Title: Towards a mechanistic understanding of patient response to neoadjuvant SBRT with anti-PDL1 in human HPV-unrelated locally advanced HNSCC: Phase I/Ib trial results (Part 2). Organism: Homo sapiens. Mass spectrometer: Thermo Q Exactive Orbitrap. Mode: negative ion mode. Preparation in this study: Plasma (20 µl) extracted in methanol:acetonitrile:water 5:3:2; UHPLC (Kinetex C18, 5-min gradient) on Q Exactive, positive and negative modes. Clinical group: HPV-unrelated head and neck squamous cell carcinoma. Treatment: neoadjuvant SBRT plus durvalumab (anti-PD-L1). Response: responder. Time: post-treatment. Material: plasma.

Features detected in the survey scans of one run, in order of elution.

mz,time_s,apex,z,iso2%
214.866,49,1.8e4,-,-
246.921,49,1.5e4,-,-
254.858,49,1.5e4,-,-
384.810,49,1.4e4,-,-
288.887,49,1.4e4,-,-
394.839,49,1.2e4,-,-
184.949,49,1.2e4,-,-
328.901,49,1.2e4,-,-
224.934,49,9.7e3,-,-
228.931,49,1.7e5,-,-
244.905,49,1.6e5,-,-
178.933,49,1.4e5,-,-
204.913,49,1.4e5,-,-
188.938,49,1.3e5,-,-
310.878,49,8.1e4,-,-
122.966,49,8.0e4,-,-
220.887,49,6.0e4,-,-
286.916,49,4.8e4,-,-
260.880,49,4.8e4,-,-
220.918,49,4.8e4,-,-
294.904,49,4.5e4,-,-
350.870,49,4.4e4,-,-
246.898,49,4.2e4,-,-
182.930,49,3.5e4,-,-
326.851,49,3.4e4,-,-
416.842,49,3.3e4,-,-
198.892,49,2.8e4,-,-
366.844,49,2.6e4,-,-
326.909,49,2.5e4,-,-
200.954,49,2.4e4,-,-
278.846,49,2.2e4,-,-
192.949,49,2.2e4,-,-
352.862,49,2.1e4,-,-
400.868,49,2.0e4,-,-
240.889,49,2.0e4,-,-
318.838,49,2.0e4,-,-
224.915,49,2.0e4,-,-
432.816,49,1.9e4,-,-
284.898,49,1.8e4,-,-
236.892,49,1.7e4,-,-
202.952,49,1.6e4,-,-
376.907,49,1.5e4,-,-
240.882,49,1.5e4,-,-
302.890,49,1.5e4,-,-
213.001,49,1.4e4,-,-
288.896,49,1.4e4,-,-
197.053,49,1.3e4,-,-
392.881,49,1.3e4,-,-
212.873,49,1.2e4,-,-
280.843,49,1.2e4,-,-
216.863,49,1.1e4,-,-
366.985,49,1.0e4,-,-
240.947,49,1.0e4,-,-
246.904,49,9.4e3,-,-
136.961,50,1.6e4,-,-
156.906,50,1.3e4,-,-
168.972,51,2.4e4,-,-
140.977,51,1.0e4,-,-
182.988,52,3.1e4,-,-
148.043,52,3.0e4,-,-
184.967,52,1.9e4,-,-
174.917,52,9.2e3,-,-
197.067,52,9.0e3,-,-
156.924,52,9.4e3,-,-
202.048,53,6.1e4,-,-
243.062,53,4.8e4,-,-
248.054,53,4.5e4,-,-
166.956,53,4.2e4,-,-
158.943,53,2.4e4,-,-
151.025,53,2.3e4,-,-
238.067,53,1.9e4,-,-
104.034,53,1.8e4,-,-
238.025,53,1.6e4,-,-
132.922,53,1.5e4,-,-
188.045,53,1.5e4,-,-
72.968,53,1.3e4,-,-
98.954,53,1.2e4,-,-
218.022,53,1.1e4,-,-
198.074,53,1.0e5,-,-
170.079,53,4.0e4,-,-
212.090,53,2.3e4,-,-
214.048,53,1.8e4,-,-
80.000,54,3.9e4,-,-
118.003,54,2.1e4,-,-
107.011,54,1.3e4,-,-
82.016,54,1.2e4,-,-
156.894,54,3.6e4,-,-
267.108,54,3.3e4,-,-
207.087,54,3.1e4,-,-
253.093,54,2.7e4,-,-
341.999,54,1.3e4,-,-
385.956,54,1.1e4,-,-
351.997,54,1.1e4,-,-
207.946,54,9.3e3,-,-
118.941,54,9.2e3,-,-
173.056,54,7.1e3,-,-
194.876,54,6.5e3,-,-
253.809,55,9.9e4,-,-
135.893,55,7.4e4,-,-
116.958,55,6.5e4,-,-
162.892,55,4.8e4,-,-
159.893,55,3.3e4,-,-
134.972,55,2.9e4,-,-
344.005,55,2.5e4,-,-
161.893,55,2.1e4,-,-
158.892,55,1.9e4,-,-
90.934,55,1.9e4,-,-
159.014,55,1.8e4,-,-
188.905,55,1.7e4,-,-
383.987,55,1.7e4,-,-
117.003,55,1.6e4,-,-
178.902,55,1.1e4,-,-
119.060,55,8.0e3,-,-
196.868,55,8.0e3,-,-
138.909,55,7.9e3,-,-
129.017,55,7.9e3,-,-
162.030,55,7.6e3,-,-
156.920,55,1.4e4,-,-
460.161,55,1.2e4,-,-
74.992,55,1.0e4,-,-
352.997,55,8.7e3,-,-
115.002,55,8.1e3,-,-
96.976,55,7.1e3,-,-
156.942,55,7.0e3,-,-
192.022,56,1.5e4,-,-
161.011,56,1.1e4,-,-
160.892,56,3.6e4,-,-
138.889,56,7.2e3,-,-
125.023,56,5.8e3,-,-
131.070,57,3.4e4,-,-
90.970,57,1.9e4,-,-
143.914,57,9.2e3,-,-
118.931,57,6.0e3,-,-
194.905,57,1.4e4,-,-
83.000,57,1.4e4,-,-
132.981,57,1.4e4,-,-
187.006,57,1.2e4,-,-
131.035,57,1.1e4,-,-
76.011,57,5.5e3,-,-
91.029,58,1.7e5,-,-
132.899,58,3.2e4,-,-
226.830,58,3.0e4,-,-
137.891,58,2.7e4,-,-
95.979,58,1.3e4,-,-
124.006,58,5.4e3,-,-
127.995,58,5.4e3,-,-
164.894,59,2.1e4,-,-
131.035,59,1.2e4,-,-
76.969,61,1.3e4,-,-
83.995,61,4.7e3,-,-
144.998,62,2.7e4,-,-
169.061,62,1.8e4,-,-
145.051,62,1.3e4,-,-
121.003,62,9.3e3,-,-
130.956,62,6.6e3,-,-
79.016,62,5.1e3,-,-
177.041,63,5.9e3,-,-
161.986,64,2.2e4,-,-
146.996,64,6.2e3,-,-
180.077,64,5.4e3,-,-
214.948,64,5.4e3,-,-
122.035,64,1.2e5,-,-
172.993,64,9.3e4,-,-
201.025,64,4.4e4,-,-
130.982,64,3.6e4,-,-
152.045,64,3.4e4,-,-
145.051,64,1.9e4,-,-
105.959,64,1.6e4,-,-
89.013,64,1.4e4,-,-
126.018,64,1.3e4,-,-
102.987,64,1.3e4,-,-
189.006,64,1.1e4,-,-
197.067,64,7.0e3,-,-
205.072,64,6.8e3,-,-
167.056,64,5.9e3,-,-
192.077,64,5.6e3,-,-
207.945,64,5.0e3,-,-
132.944,64,4.8e3,-,-
126.030,65,2.6e4,-,-
156.040,65,1.1e4,-,-
146.071,65,7.2e3,-,-
240.981,65,7.1e3,-,-
246.939,65,5.2e3,-,-
147.019,65,4.8e3,-,-
147.055,65,4.5e3,-,-
174.946,65,6.6e3,-,-
100.014,65,6.5e3,-,-
151.025,65,6.3e3,-,-
97.028,65,6.1e3,-,-
117.019,65,5.5e3,-,-
187.009,66,6.7e4,-,-
222.976,66,7.4e3,-,-
139.039,66,7.2e3,-,-
239.077,66,6.6e3,-,-
313.826,66,1.9e4,-,-
132.019,66,1.2e4,-,-
118.898,66,1.0e4,-,-
149.034,66,9.4e3,-,-
176.046,66,7.3e3,-,-
203.022,66,6.7e3,-,-
